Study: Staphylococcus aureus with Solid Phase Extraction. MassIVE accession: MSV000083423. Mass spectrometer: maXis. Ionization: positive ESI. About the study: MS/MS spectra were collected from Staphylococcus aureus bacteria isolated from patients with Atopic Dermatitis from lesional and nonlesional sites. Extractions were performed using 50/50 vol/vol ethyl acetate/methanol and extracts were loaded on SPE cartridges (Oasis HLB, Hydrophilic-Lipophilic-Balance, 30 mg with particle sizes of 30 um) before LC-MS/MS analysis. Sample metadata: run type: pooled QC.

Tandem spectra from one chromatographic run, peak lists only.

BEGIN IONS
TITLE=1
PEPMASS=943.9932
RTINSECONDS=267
206.984 7
234.956 9
299.918 9
400.138 8
454.836 12
473.919 11
542.902 5
740.597 5
742.756 8
772.854 7
794.118 12
911.229 8
921.992 6
943.997 100
END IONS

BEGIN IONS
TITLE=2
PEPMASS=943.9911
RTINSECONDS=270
277.131 11
333.981 3
439.882 5
637.550 9
644.139 10
761.958 3
790.003 4
832.956 2
942.321 7
944.002 100
END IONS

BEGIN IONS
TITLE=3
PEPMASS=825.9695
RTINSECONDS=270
175.991 7
211.058 7
263.903 6
471.919 9
561.923 10
569.258 5
617.077 7
659.028 7
675.993 5
693.958 8
695.956 6
747.024 6
823.025 10
825.961 100
END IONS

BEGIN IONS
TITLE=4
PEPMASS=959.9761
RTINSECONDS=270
247.929 6
254.973 8
360.335 7
362.270 7
469.932 9
480.504 10
508.809 8
542.690 11
565.841 7
565.973 8
610.899 9
873.179 7
957.985 14
959.971 100
END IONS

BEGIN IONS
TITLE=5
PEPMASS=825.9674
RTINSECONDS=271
177.987 7
243.891 9
245.887 12
247.908 8
263.887 6
263.908 13
378.882 6
387.902 6
469.912 6
469.938 6
537.026 6
693.962 6
766.944 6
825.964 100
END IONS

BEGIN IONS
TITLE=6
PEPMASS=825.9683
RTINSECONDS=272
263.899 10
275.923 6
299.936 7
319.935 7
361.913 7
469.924 6
581.922 11
583.920 11
693.948 10
694.934 8
695.936 8
781.935 6
791.005 9
825.969 100
END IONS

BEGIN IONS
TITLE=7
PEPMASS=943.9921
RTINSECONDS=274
527.950 6
553.409 3
636.892 5
698.975 2
728.941 3
791.002 6
906.784 5
943.983 100
END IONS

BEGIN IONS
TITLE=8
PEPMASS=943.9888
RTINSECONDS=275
353.119 6
563.001 7
638.817 11
724.955 4
782.858 12
789.993 4
943.993 100
END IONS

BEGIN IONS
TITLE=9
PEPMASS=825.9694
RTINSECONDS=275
154.890 12
191.964 12
227.929 10
247.896 15
324.926 8
337.896 11
355.907 8
375.905 9
397.918 7
433.945 11
581.937 12
589.078 7
693.939 15
825.970 100
END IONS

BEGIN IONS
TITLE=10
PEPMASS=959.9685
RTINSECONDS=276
212.886 18
250.922 16
252.942 28
298.829 22
306.778 20
317.096 18
322.106 36
536.665 16
806.539 18
816.932 17
898.816 17
938.979 16
957.973 22
959.966 100
END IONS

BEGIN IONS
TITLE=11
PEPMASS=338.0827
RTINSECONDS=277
238.026 25
256.065 18
258.078 25
268.097 100
269.077 18
269.121 26
280.056 26
286.116 19
310.094 27
319.117 23
320.273 20
328.066 27
328.103 40
334.089 40
END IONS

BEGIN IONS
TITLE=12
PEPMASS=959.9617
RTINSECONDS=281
180.080 21
245.116 18
413.979 10
446.910 19
610.855 11
679.267 11
702.000 16
737.146 12
792.155 13
849.084 13
883.001 13
899.733 10
957.967 38
959.967 100
END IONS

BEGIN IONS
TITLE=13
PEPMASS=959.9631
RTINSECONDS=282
235.029 12
246.886 14
378.898 24
424.468 16
453.941 13
566.963 14
713.937 14
805.952 13
825.957 24
840.960 15
876.914 17
957.965 34
958.022 67
959.961 100
END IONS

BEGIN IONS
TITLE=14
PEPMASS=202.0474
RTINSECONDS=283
178.978 6
181.012 7
202.049 100
END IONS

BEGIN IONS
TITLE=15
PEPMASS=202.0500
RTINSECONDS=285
99.983 32
142.950 100
155.971 68
160.967 90
162.009 77
164.923 65
186.025 49
END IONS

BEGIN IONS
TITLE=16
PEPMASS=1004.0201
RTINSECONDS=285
212.045 12
234.115 18
243.136 10
299.103 11
587.263 6
658.671 6
694.937 9
928.008 7
943.987 100
944.917 9
945.006 23
959.379 8
968.923 8
987.074 6
END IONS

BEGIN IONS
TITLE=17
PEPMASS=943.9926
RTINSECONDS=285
194.108 9
322.093 13
401.009 6
403.675 12
443.052 6
570.741 5
657.937 7
727.214 7
818.849 6
824.182 7
918.906 6
922.033 7
932.168 5
944.004 100
END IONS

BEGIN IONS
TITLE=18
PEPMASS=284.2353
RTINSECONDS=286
117.066 12
144.087 9
157.019 10
163.145 13
164.157 11
267.133 11
268.097 13
282.275 8
284.238 100
END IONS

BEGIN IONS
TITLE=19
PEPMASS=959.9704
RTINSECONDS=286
176.933 14
355.031 14
355.930 13
375.130 12
467.763 15
480.494 20
601.940 16
621.141 12
711.856 15
713.965 15
903.312 14
957.994 43
958.042 12
959.963 100
END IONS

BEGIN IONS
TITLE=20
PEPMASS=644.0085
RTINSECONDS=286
403.088 16
432.956 19
515.019 16
539.749 16
549.117 9
644.013 100
END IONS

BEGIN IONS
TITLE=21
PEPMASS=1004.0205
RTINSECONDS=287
171.083 11
273.108 14
288.165 13
357.954 12
359.007 11
391.147 9
621.928 11
686.358 13
926.797 8
943.803 9
944.002 100
944.990 18
945.216 12
946.028 10
END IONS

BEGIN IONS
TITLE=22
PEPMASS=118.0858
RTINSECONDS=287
117.020 16
118.030 17
118.086 100
118.157 8
END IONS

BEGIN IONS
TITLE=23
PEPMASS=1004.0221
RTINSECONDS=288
80.949 8
227.184 10
372.199 19
501.141 11
533.033 10
570.161 10
588.254 11
747.751 11
765.480 8
855.703 11
895.061 16
943.989 100
944.982 13
945.975 8
END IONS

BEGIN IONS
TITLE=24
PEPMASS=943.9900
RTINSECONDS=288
250.911 8
254.059 6
371.952 6
372.258 4
378.953 7
482.825 8
664.046 6
665.041 4
689.081 11
753.360 8
772.730 8
780.961 7
926.041 6
943.991 100
END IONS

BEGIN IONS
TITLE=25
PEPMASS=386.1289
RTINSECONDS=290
161.065 4
215.090 5
229.099 17
230.073 9
230.116 13
231.124 21
320.160 7
326.026 4
366.998 8
384.128 2
386.127 100
END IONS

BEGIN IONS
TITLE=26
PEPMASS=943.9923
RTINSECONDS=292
100.950 14
236.876 6
337.854 4
544.775 6
622.020 9
624.989 5
780.786 6
788.939 3
878.813 8
904.988 12
941.186 3
943.996 100
END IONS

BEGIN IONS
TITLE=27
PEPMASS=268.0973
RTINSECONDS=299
151.971 2
156.072 1
184.074 1
184.112 11
185.115 3
212.106 10
213.118 3
240.108 2
252.192 2
252.226 2
253.213 2
268.096 100
END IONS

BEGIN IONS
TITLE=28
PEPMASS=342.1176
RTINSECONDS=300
168.085 4
169.189 4
212.112 9
268.097 100
269.102 19
270.156 5
276.035 4
286.118 4
287.116 7
316.077 7
END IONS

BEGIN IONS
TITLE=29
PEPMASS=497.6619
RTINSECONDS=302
268.095 100
269.099 18
286.107 8
341.097 31
342.042 8
342.098 6
370.070 21
374.069 6
386.069 14
END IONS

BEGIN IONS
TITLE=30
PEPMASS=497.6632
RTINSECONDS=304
184.112 17
240.030 23
268.068 11
268.098 100
269.103 52
341.096 65
343.040 13
358.092 11
370.072 19
371.053 12
386.071 23
387.078 11
389.980 15
397.091 13
END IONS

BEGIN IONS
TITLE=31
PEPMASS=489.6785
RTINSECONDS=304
212.114 9
258.083 12
268.097 100
269.100 32
276.090 16
280.062 20
286.106 8
298.066 10
316.084 17
319.091 13
333.114 22
342.121 14
361.074 9
489.673 18
END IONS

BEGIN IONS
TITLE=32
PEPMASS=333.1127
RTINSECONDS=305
179.031 19
184.112 36
212.116 46
268.099 100
269.104 28
280.066 68
286.111 21
287.114 23
290.934 24
298.077 31
299.090 26
305.027 22
308.085 20
316.078 29
END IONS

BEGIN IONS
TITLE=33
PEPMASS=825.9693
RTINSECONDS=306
175.988 11
245.891 17
247.901 15
263.901 12
324.991 12
365.957 11
467.923 18
545.002 12
615.066 17
642.826 11
693.903 16
695.953 25
718.719 12
825.969 100
END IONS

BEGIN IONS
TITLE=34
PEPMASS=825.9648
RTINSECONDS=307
228.906 8
254.934 9
266.885 11
321.928 10
355.914 8
359.902 10
405.178 9
469.961 8
471.919 8
478.920 8
500.941 9
555.919 9
789.995 9
825.966 100
END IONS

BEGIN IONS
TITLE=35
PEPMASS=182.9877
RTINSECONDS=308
137.132 15
140.953 19
157.968 25
159.968 100
163.020 17
END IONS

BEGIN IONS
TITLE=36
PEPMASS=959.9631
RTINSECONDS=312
249.183 16
304.938 18
325.035 12
349.987 18
351.014 14
359.949 22
596.020 11
601.087 11
781.485 12
790.021 18
825.984 9
848.245 9
957.990 60
959.966 100
END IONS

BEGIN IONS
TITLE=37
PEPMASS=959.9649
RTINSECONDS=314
299.925 8
332.020 8
349.193 15
356.902 10
359.219 11
469.909 12
608.691 9
616.996 9
868.021 10
894.972 9
957.852 9
957.945 16
957.996 25
959.961 100
END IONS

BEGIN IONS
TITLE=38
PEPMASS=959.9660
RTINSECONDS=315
310.202 14
331.998 9
355.903 8
435.156 11
451.491 10
544.260 7
547.592 10
644.694 8
677.761 11
813.556 7
928.024 7
940.978 14
957.996 34
959.966 100
END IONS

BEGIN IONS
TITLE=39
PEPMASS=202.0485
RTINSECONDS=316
163.156 8
177.962 6
180.018 3
185.020 5
194.885 3
197.014 6
202.050 100
END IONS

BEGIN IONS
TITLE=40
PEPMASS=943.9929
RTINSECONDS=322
322.836 8
325.874 9
412.109 9
412.142 8
461.685 7
531.351 11
742.813 6
768.676 5
879.085 4
943.988 100
END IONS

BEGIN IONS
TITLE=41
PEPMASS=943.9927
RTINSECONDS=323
204.987 7
246.966 11
252.908 7
275.178 7
370.752 10
462.911 5
471.093 4
789.940 11
818.887 8
885.961 7
900.822 6
919.365 4
925.958 5
943.993 100
END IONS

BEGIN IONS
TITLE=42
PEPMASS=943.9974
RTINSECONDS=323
158.958 4
310.853 4
348.006 2
371.769 4
372.769 3
392.699 2
401.089 3
463.041 3
555.646 3
566.662 3
670.917 2
734.822 4
883.912 2
943.994 100
END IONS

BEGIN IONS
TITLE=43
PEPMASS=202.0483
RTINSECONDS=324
160.148 7
202.048 100
END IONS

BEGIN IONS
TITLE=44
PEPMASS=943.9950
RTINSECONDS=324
278.935 58
284.205 53
364.791 55
423.804 100
430.082 39
454.946 52
625.141 29
723.059 84
927.237 31
END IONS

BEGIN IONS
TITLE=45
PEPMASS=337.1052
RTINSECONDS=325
221.016 4
222.885 2
250.933 3
257.251 2
332.153 2
337.102 100
END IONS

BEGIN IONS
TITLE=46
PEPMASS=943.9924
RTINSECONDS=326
272.873 8
337.955 5
359.210 6
428.941 5
559.053 11
583.526 9
801.037 4
837.813 12
851.933 6
882.949 7
903.027 8
943.985 100
END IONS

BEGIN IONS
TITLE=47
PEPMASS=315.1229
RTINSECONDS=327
105.034 10
149.059 100
150.063 6
258.906 5
268.093 11
292.965 7
313.126 7
END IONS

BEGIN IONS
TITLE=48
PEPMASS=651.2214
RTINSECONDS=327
336.122 11
337.107 100
338.103 22
END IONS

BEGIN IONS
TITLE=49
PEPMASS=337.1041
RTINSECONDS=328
82.949 1
222.003 1
269.046 2
337.105 100
END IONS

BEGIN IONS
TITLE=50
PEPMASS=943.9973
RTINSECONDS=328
232.979 12
399.068 17
426.963 7
485.779 11
534.096 13
571.531 8
852.779 5
943.995 100
END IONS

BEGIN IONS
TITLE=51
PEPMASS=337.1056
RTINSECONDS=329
309.194 14
337.103 100
END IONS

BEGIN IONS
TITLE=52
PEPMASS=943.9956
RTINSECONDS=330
357.370 10
369.024 11
454.227 15
669.000 11
798.992 12
822.996 7
898.937 6
944.000 100
END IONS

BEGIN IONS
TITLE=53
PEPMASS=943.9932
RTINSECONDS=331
263.160 14
321.102 10
475.162 16
677.906 3
816.063 15
943.988 100
END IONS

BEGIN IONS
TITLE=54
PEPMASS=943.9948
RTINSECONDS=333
255.199 7
297.198 11
361.666 7
416.085 11
430.756 9
471.253 6
600.970 6
943.995 100
END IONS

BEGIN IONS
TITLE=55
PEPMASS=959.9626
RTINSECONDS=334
192.886 14
246.916 10
247.065 10
267.054 11
488.803 10
713.964 17
793.724 9
805.940 10
824.869 11
839.577 9
881.077 11
957.071 12
957.987 18
959.962 100
END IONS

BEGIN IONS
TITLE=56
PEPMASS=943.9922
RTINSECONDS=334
316.033 8
373.115 13
438.755 6
487.976 9
502.534 8
508.731 6
556.066 11
629.093 5
726.879 8
783.088 8
928.913 8
935.442 5
941.991 10
943.991 100
END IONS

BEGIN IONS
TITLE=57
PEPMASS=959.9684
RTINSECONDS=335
295.100 24
336.068 15
650.839 21
713.957 20
809.350 15
861.874 22
866.253 16
899.001 18
900.920 18
901.977 19
940.009 23
957.902 32
958.005 80
959.971 100
END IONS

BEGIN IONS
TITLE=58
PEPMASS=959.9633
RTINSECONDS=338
247.039 13
262.929 11
321.924 9
336.121 10
357.148 14
429.886 10
443.053 9
715.922 11
729.900 11
737.051 9
808.281 12
940.871 9
957.984 9
959.970 100
END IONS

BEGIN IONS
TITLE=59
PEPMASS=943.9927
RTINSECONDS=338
329.092 9
352.944 3
394.020 14
478.936 8
544.857 6
583.813 10
627.956 8
849.785 8
865.711 13
922.068 8
923.015 8
923.913 4
943.981 100
END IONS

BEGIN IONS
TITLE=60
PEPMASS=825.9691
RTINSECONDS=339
243.895 13
245.901 11
247.071 12
251.796 16
350.973 10
385.217 16
386.952 12
489.897 11
575.105 14
581.930 22
585.948 14
618.825 10
693.938 25
825.972 100
END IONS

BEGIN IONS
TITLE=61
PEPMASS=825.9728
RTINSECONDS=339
130.093 6
204.115 8
225.005 5
244.858 6
247.892 7
254.924 7
255.158 6
357.903 6
371.194 5
449.915 5
469.942 8
545.946 5
694.935 6
825.966 100
END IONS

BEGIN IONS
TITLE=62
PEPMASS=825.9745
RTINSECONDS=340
184.052 6
245.905 6
251.949 6
266.143 5
280.923 5
319.925 7
337.895 8
343.119 8
381.188 9
471.910 6
556.048 6
581.936 10
695.974 5
825.966 100
END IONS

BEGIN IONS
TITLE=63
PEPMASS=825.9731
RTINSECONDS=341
245.891 30
254.988 6
299.941 7
308.902 7
315.885 6
319.934 8
371.157 6
583.939 8
675.979 9
693.929 7
696.938 6
754.955 7
809.059 8
825.981 100
END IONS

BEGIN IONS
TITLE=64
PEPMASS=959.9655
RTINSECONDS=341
228.009 14
267.130 16
290.797 10
372.160 13
457.095 16
510.906 15
545.931 16
557.093 12
566.207 10
811.881 15
825.977 11
949.986 21
958.003 26
959.965 100
END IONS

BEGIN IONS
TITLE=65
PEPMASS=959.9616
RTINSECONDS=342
188.832 19
254.814 10
336.132 11
337.131 25
344.861 15
470.886 8
693.933 8
761.922 11
838.780 17
856.856 10
901.974 10
919.308 11
958.005 50
959.968 100
END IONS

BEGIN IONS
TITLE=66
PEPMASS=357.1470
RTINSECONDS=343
175.106 88
205.021 65
294.821 69
299.152 100
331.951 73
332.894 25
END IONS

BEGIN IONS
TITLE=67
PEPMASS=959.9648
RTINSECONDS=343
274.117 20
336.121 32
470.938 16
604.635 18
677.206 21
695.353 18
716.681 22
825.963 18
934.949 19
941.091 19
941.479 21
957.982 44
958.031 18
959.951 100
END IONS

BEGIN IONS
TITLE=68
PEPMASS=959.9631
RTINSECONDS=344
175.028 12
237.166 13
322.936 21
338.027 12
677.982 11
688.875 15
797.182 8
825.950 37
919.904 13
956.545 8
957.842 10
957.913 10
957.978 34
959.972 100
END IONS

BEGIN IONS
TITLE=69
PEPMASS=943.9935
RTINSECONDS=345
340.673 4
621.679 8
729.079 10
735.151 7
877.980 4
878.829 3
883.215 5
911.429 7
943.999 100
END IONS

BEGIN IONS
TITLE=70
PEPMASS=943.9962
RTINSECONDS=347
142.938 11
326.908 10
335.075 4
380.134 9
591.094 5
871.236 4
895.034 7
903.956 4
927.692 2
941.334 5
944.003 100
END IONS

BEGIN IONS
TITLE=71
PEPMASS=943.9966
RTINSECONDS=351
120.981 100
675.950 77
695.109 35
755.417 32
804.790 63
922.963 58
END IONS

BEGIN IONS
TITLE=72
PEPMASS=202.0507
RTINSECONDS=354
143.092 12
177.981 10
186.913 3
202.049 100
END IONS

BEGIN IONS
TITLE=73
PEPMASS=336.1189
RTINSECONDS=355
275.979 21
336.122 100
END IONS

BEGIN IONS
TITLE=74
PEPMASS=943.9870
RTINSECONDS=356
267.081 12
286.252 5
329.130 6
476.914 6
501.044 7
586.786 5
643.150 5
643.760 10
868.041 5
943.987 100
END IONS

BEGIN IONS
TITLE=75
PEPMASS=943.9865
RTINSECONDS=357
226.956 8
270.043 13
379.985 16
424.789 10
548.896 6
591.779 8
675.410 7
702.934 9
751.904 6
774.050 13
818.031 6
826.866 10
860.986 6
943.985 100
END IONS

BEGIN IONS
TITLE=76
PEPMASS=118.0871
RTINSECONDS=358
118.039 10
118.087 100
END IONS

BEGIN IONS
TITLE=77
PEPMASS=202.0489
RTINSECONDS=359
148.075 14
162.008 5
198.003 23
202.048 100
END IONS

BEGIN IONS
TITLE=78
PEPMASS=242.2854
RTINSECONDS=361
179.002 10
242.284 100
END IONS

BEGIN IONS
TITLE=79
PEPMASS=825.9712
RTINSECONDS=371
149.946 6
241.942 5
244.897 5
250.907 6
272.923 6
297.926 6
330.080 6
336.877 6
357.908 11
377.912 5
561.939 6
693.963 12
805.036 6
825.962 100
END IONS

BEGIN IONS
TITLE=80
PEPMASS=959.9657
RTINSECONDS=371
450.983 21
465.214 32
473.137 18
504.977 17
587.892 17
609.358 17
654.988 17
677.972 21
712.365 12
721.096 20
790.764 20
884.929 14
958.000 52
959.953 100
END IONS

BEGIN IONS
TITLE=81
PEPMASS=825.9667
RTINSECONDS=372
225.917 8
247.881 13
254.922 7
258.966 6
265.901 11
337.903 10
427.959 7
433.923 6
449.911 7
502.803 7
782.991 10
808.987 10
823.098 9
825.962 100
END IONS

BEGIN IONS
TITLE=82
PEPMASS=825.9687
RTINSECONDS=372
244.919 9
245.891 24
250.887 9
263.902 11
264.889 8
270.942 10
320.928 11
335.914 13
337.895 11
390.071 11
449.910 11
458.950 10
823.002 11
825.968 100
END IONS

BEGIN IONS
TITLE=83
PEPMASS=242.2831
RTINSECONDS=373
199.220 4
225.115 5
242.287 100
END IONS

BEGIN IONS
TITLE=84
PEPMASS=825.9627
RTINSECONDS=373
166.023 13
230.932 15
245.902 17
247.927 21
263.877 16
307.912 14
375.941 16
431.945 21
469.921 15
581.935 14
583.926 13
695.937 13
696.968 13
825.964 100
END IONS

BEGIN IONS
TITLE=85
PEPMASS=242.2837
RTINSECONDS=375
241.572 5
242.286 100
END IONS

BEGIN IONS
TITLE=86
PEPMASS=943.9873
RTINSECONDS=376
132.981 12
301.141 9
527.862 8
632.749 5
674.999 10
765.953 10
767.038 7
795.440 13
800.267 10
904.081 6
905.994 10
933.226 3
943.998 100
END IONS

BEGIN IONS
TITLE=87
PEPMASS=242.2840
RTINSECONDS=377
109.104 13
139.858 4
218.986 9
242.287 100
END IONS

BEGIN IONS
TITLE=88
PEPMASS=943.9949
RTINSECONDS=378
161.082 30
302.144 73
372.194 70
417.773 83
452.771 85
544.031 18
750.147 37
774.823 43
826.011 63
841.854 100
884.953 65
END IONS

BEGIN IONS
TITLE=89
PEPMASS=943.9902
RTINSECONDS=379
210.784 2
328.225 8
414.869 7
473.140 7
492.027 3
590.748 4
607.200 9
634.193 4
730.048 7
812.845 6
884.915 3
943.989 100
END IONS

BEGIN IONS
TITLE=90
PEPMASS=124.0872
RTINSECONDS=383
123.085 14
124.036 25
124.087 100
END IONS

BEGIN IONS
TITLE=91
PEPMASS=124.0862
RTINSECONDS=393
123.080 10
124.038 35
124.088 100
END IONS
